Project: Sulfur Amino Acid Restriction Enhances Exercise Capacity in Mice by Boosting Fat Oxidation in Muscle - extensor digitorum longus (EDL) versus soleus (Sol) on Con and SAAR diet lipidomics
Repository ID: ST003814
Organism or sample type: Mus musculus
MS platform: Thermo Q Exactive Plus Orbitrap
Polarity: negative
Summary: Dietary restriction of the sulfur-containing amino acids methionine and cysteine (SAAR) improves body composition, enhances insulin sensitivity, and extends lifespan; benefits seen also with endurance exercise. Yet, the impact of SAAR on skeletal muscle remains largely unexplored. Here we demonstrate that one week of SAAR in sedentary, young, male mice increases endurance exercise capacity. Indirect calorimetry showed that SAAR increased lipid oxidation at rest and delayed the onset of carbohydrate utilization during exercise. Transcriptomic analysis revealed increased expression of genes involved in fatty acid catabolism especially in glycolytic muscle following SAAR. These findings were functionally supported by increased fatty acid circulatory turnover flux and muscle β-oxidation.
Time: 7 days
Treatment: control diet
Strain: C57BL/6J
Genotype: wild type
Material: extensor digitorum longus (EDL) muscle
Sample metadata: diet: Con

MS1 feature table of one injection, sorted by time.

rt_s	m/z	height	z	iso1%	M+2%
1230	760.283	1.3e5	-	-	-
1230	461.239	8.3e4	-	-	-
1232	945.768	4.2e5	-	-	-
1232	283.414	8.0e4	-	-	-
1232	404.105	7.8e4	-	-	-
1233	633.656	4.1e5	1	45	-
1233	789.691	8.0e4	-	-	-
1237	530.245	8.1e4	-	-	-
1237	761.291	7.9e4	-	-	-
1240	717.573	8.7e4	-	-	-
1243	891.912	9.4e4	-	-	-
1246	895.752	1.4e5	1	67	-
1246	421.204	9.8e4	-	-	-
1247	967.880	7.9e4	-	-	-
1248	921.769	3.2e5	1	56	49
1248	758.940	1.0e5	-	-	-
1248	744.280	8.5e4	-	-	-
1250	948.788	2.1e5	1	42	-
1250	759.959	8.4e4	-	-	-
1251	647.671	2.2e5	1	45	-
